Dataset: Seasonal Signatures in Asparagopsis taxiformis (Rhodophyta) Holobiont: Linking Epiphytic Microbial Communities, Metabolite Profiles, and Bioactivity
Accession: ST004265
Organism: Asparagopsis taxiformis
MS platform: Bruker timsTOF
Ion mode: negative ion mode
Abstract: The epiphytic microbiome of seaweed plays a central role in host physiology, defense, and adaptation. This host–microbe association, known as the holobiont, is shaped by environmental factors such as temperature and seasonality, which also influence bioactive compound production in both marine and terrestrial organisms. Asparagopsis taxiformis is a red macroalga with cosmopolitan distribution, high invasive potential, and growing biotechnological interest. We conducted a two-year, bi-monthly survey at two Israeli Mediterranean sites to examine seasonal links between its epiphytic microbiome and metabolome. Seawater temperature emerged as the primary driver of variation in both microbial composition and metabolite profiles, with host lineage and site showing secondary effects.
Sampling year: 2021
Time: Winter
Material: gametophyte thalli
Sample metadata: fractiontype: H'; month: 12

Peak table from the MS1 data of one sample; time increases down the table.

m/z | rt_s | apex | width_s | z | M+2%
433.2600 | 474 | 7.0e3 | 5 | - | -
394.3331 | 474 | 5.4e3 | 6 | - | -
391.2495 | 475 | 9.1e3 | 6 | - | -
567.2966 | 475 | 7.2e3 | 7 | - | -
419.2807 | 476 | 4.4e4 | 11 | 1 | 5
415.3222 | 476 | 1.3e4 | 6 | 1 | -
255.2334 | 479 | 6.3e4 | 9 | 1 | -
537.3284 | 479 | 1.4e4 | 7 | 1 | -
227.2020 | 481 | 4.2e6 | 7 | 1 | 1
301.2178 | 481 | 9.8e4 | 8 | 1 | -
491.3232 | 481 | 5.6e4 | 7 | 1 | 6
551.3443 | 481 | 4.4e4 | 7 | 1 | -
365.2374 | 481 | 1.4e4 | 5 | - | -
557.4978 | 481 | 1.3e4 | 8 | 1 | -
533.4069 | 481 | 1.0e4 | 8 | 1 | -
513.3053 | 481 | 9.3e3 | 7 | 1 | -
527.2997 | 481 | 8.4e3 | 7 | - | -
309.2053 | 481 | 6.0e3 | 5 | - | -
267.1949 | 481 | 5.6e3 | 5 | - | -
627.2972 | 484 | 1.1e4 | 7 | 1 | -
623.3216 | 484 | 5.5e3 | 6 | - | -
277.2179 | 486 | 7.9e4 | 9 | 1 | 2
323.2597 | 486 | 5.7e3 | 9 | - | -
250.1453 | 487 | 1.1e4 | 6 | - | -
393.2649 | 488 | 9.8e3 | 7 | 1 | -
871.4884 | 488 | 5.5e3 | 6 | 1 | -
443.3016 | 488 | 4.7e3 | 7 | - | -
409.2637 | 489 | 1.2e4 | 7 | 1 | -
327.2910 | 491 | 1.6e4 | 6 | 1 | -
269.2853 | 492 | 6.7e3 | 5 | - | -
437.2583 | 493 | 1.2e4 | 6 | 1 | -
666.0607 | 493 | 1.2e4 | 5 | 1 | -
349.2424 | 494 | 9.0e4 | 6 | 1 | -
675.4334 | 496 | 9.4e3 | 6 | 1 | -
329.2126 | 496 | 5.1e3 | 5 | - | -
253.2178 | 497 | 6.0e5 | 9 | 1 | -
205.1601 | 497 | 2.1e5 | 6 | 1 | 1
311.2596 | 498 | 1.1e4 | 11 | 1 | -
449.3305 | 499 | 7.4e3 | 6 | - | -
435.2761 | 502 | 6.5e3 | 7 | - | -
325.2757 | 505 | 9.1e3 | 17 | - | -
457.3176 | 505 | 7.6e3 | 6 | - | -
363.2910 | 505 | 5.9e3 | 6 | - | -
281.2492 | 506 | 1.2e4 | 11 | 1 | -
475.3459 | 506 | 6.1e3 | 7 | - | -
303.2335 | 507 | 5.9e4 | 6 | 1 | -
229.1603 | 507 | 3.0e4 | 7 | 1 | -
463.2890 | 510 | 1.5e4 | 7 | 1 | -
241.2177 | 511 | 4.1e5 | 7 | 1 | 2
393.2680 | 511 | 1.2e4 | 6 | - | -
414.9068 | 511 | 6.6e3 | 7 | - | -
477.3049 | 513 | 1.1e4 | 6 | - | -
279.2334 | 514 | 1.1e6 | 7 | 1 | 2
353.3067 | 514 | 2.3e4 | 8 | 1 | -
662.9853 | 514 | 1.2e4 | 5 | - | -
660.9879 | 514 | 1.0e4 | 5 | - | -
609.5289 | 514 | 5.9e3 | 5 | - | -
664.9819 | 514 | 5.6e3 | 5 | - | -
658.9913 | 514 | 4.6e3 | 5 | - | -
433.3328 | 517 | 2.1e4 | 8 | 1 | -
341.3068 | 517 | 9.8e3 | 7 | - | -
363.2910 | 517 | 6.5e3 | 7 | - | -
329.2130 | 518 | 5.3e3 | 5 | - | -
301.2178 | 519 | 2.5e5 | 15 | 1 | -
437.2944 | 519 | 1.1e4 | 6 | - | -
385.3075 | 519 | 8.7e3 | 6 | - | -
339.3015 | 519 | 7.9e3 | 6 | - | -
399.3235 | 519 | 5.7e3 | 4 | - | -
329.2490 | 521 | 2.4e4 | 6 | 1 | -
463.3431 | 521 | 8.6e3 | 6 | 1 | -
484.3060 | 521 | 7.8e3 | 6 | - | -
477.3047 | 522 | 5.5e4 | 6 | 1 | -
465.3047 | 524 | 4.9e4 | 6 | 1 | -
367.2857 | 524 | 2.9e4 | 6 | 1 | -
471.3336 | 524 | 1.0e4 | 8 | - | -
481.3214 | 524 | 6.1e3 | 13 | - | -
267.2333 | 525 | 7.6e4 | 13 | 1 | -
683.4386 | 525 | 1.5e4 | 8 | 1 | -
669.4229 | 525 | 8.0e3 | 8 | 1 | -
669.4585 | 527 | 2.3e4 | 6 | 1 | -
352.3224 | 527 | 1.4e4 | 6 | - | -
412.3438 | 527 | 1.1e4 | 6 | - | -
655.4426 | 527 | 8.4e3 | 6 | - | -
549.3832 | 527 | 5.8e3 | 6 | - | -
609.4375 | 527 | 5.0e3 | 6 | - | -
351.2911 | 529 | 1.4e4 | 8 | 1 | -
534.3025 | 529 | 6.2e3 | 7 | - | -
667.4430 | 529 | 5.6e3 | 12 | - | -
305.2491 | 532 | 8.9e4 | 9 | 1 | -
479.3201 | 532 | 4.3e4 | 7 | 1 | -
413.2909 | 532 | 1.0e4 | 7 | - | -
447.3482 | 534 | 8.2e4 | 7 | 1 | 5
701.4120 | 534 | 1.7e4 | 7 | 1 | -
687.3964 | 534 | 8.9e3 | 7 | - | -
641.3906 | 534 | 8.4e3 | 7 | - | -
491.3203 | 535 | 3.4e4 | 7 | 1 | -
715.4271 | 535 | 1.1e4 | 7 | 1 | -
785.4517 | 537 | 3.6e4 | 7 | 1 | -
563.3988 | 537 | 1.0e4 | 7 | - | -
439.1717 | 537 | 5.3e3 | 7 | - | -
255.2333 | 539 | 1.8e7 | 7 | 1 | 2
126.9051 | 539 | 1.9e5 | 259 | - | -
585.5287 | 539 | 9.2e4 | 9 | 1 | 10
377.3062 | 539 | 5.2e4 | 7 | 1 | -
511.4736 | 539 | 4.6e4 | 6 | - | -
355.0570 | 539 | 3.9e4 | 25 | - | -
255.7022 | 539 | 3.8e4 | 6 | - | -
443.2426 | 539 | 3.5e4 | 42 | 1 | 46
549.3834 | 539 | 3.1e4 | 7 | 1 | -
533.4553 | 539 | 2.8e4 | 6 | - | -
116.9286 | 539 | 2.6e4 | 172 | - | -
255.5834 | 539 | 2.2e4 | 6 | - | -
255.5512 | 539 | 2.1e4 | 6 | - | -
255.4405 | 539 | 2.1e4 | 6 | - | -
255.5709 | 539 | 2.1e4 | 6 | - | -
255.6101 | 539 | 1.9e4 | 6 | - | -
561.4381 | 539 | 1.3e4 | 9 | 1 | -
743.4593 | 539 | 1.3e4 | 6 | - | -
323.2210 | 539 | 1.2e4 | 9 | - | -
663.5055 | 539 | 1.2e4 | 9 | 1 | -
255.8950 | 539 | 1.1e4 | 6 | - | -
729.6260 | 539 | 1.0e4 | 9 | 1 | -
590.4464 | 539 | 9.7e3 | 7 | - | -
256.1687 | 539 | 9.2e3 | 6 | - | -
337.2364 | 539 | 8.7e3 | 7 | - | -
591.2016 | 539 | 6.7e3 | 30 | 1 | 72
295.2260 | 539 | 6.4e3 | 9 | - | -
455.3382 | 539 | 6.3e3 | 7 | - | -
601.2305 | 539 | 6.0e3 | 30 | 1 | 59
621.4042 | 539 | 6.0e3 | 9 | 1 | -
676.2717 | 539 | 5.8e3 | 35 | 1 | -
886.4997 | 539 | 5.8e3 | 6 | 1 | -
555.2244 | 539 | 5.7e3 | 30 | 1 | 56
345.0724 | 539 | 5.5e3 | 7 | - | -
273.2439 | 539 | 5.2e3 | 6 | - | -
485.3487 | 541 | 2.1e4 | 9 | 1 | -
855.4934 | 541 | 1.9e4 | 17 | 1 | 23
313.2388 | 541 | 7.1e3 | 6 | - | -
761.4515 | 541 | 5.4e3 | 7 | 1 | -
493.3361 | 543 | 7.3e4 | 7 | 1 | 8
658.2780 | 543 | 6.2e3 | 19 | 1 | -
807.4938 | 543 | 5.3e3 | 9 | - | -
355.3224 | 545 | 4.1e5 | 7 | 1 | 3
935.4072 | 545 | 1.4e4 | 7 | 1 | 28
690.2840 | 545 | 1.3e4 | 37 | 1 | -
811.4661 | 545 | 8.8e3 | 13 | 1 | 26
356.0600 | 545 | 7.4e3 | 25 | - | -
465.3413 | 545 | 5.3e3 | 11 | 1 | -
407.2658 | 547 | 7.2e4 | 69 | - | -
477.3590 | 547 | 4.1e4 | 6 | 1 | -
330.2915 | 547 | 1.3e4 | 77 | - | -
663.4519 | 547 | 6.4e3 | 15 | 1 | -
303.2335 | 548 | 6.6e5 | 9 | 1 | -
651.4481 | 548 | 2.0e4 | 9 | 1 | -
633.5288 | 548 | 1.6e4 | 9 | 1 | -
331.2651 | 548 | 1.1e4 | 9 | - | -
637.4324 | 548 | 1.0e4 | 9 | 1 | -
353.3066 | 548 | 7.0e3 | 9 | - | -
455.3174 | 548 | 7.0e3 | 6 | - | -
563.3991 | 550 | 3.6e4 | 11 | 1 | 10
281.2695 | 550 | 2.9e4 | 7 | - | -
604.4622 | 550 | 1.2e4 | 6 | - | -
787.4679 | 550 | 9.9e3 | 11 | 1 | -
349.2371 | 550 | 9.1e3 | 11 | 1 | -
585.4883 | 550 | 8.4e3 | 6 | - | -
357.0723 | 550 | 7.3e3 | 13 | - | -
983.4050 | 550 | 6.5e3 | 9 | 1 | -
469.3332 | 550 | 6.2e3 | 7 | - | -
445.3331 | 550 | 5.7e3 | 7 | - | -
281.5461 | 550 | 4.9e3 | 7 | - | -
281.6387 | 550 | 4.7e3 | 9 | - | -
331.0570 | 550 | 4.6e3 | 9 | - | -
281.2491 | 552 | 5.9e6 | 7 | 1 | 2
611.5445 | 552 | 5.1e4 | 11 | 1 | 12
604.4260 | 552 | 1.7e4 | 6 | 1 | -
869.5103 | 552 | 1.3e4 | 11 | 1 | -
281.7517 | 552 | 7.0e3 | 7 | - | -
755.6412 | 552 | 6.5e3 | 11 | 1 | -
281.7258 | 552 | 6.3e3 | 7 | - | -
689.5215 | 552 | 5.9e3 | 9 | 1 | -
281.5108 | 552 | 5.8e3 | 9 | - | -
587.4539 | 552 | 5.5e3 | 9 | 1 | -
281.5330 | 552 | 5.3e3 | 7 | - | -
461.3640 | 554 | 2.0e5 | 8 | 1 | 5
737.4521 | 554 | 1.0e5 | 8 | 1 | -
649.4326 | 554 | 3.5e4 | 6 | 1 | -
575.3993 | 554 | 1.7e4 | 9 | 1 | -
635.4170 | 554 | 1.7e4 | 8 | 1 | -
295.2646 | 554 | 1.3e4 | 11 | 1 | -
124.9246 | 554 | 5.0e3 | 37 | - | -
479.3588 | 554 | 4.9e3 | 15 | 1 | -
695.3126 | 556 | 1.6e4 | 6 | - | -
681.2974 | 556 | 9.4e3 | 6 | - | -
686.3092 | 558 | 5.9e4 | 26 | 1 | 6
763.4678 | 558 | 4.7e4 | 8 | 1 | -
499.3646 | 558 | 4.7e4 | 9 | 1 | -
700.3247 | 558 | 2.8e4 | 26 | 1 | -
813.4832 | 558 | 1.5e4 | 9 | 1 | -
616.4264 | 558 | 7.5e3 | 8 | - | -
415.3071 | 560 | 1.1e5 | 8 | 1 | -
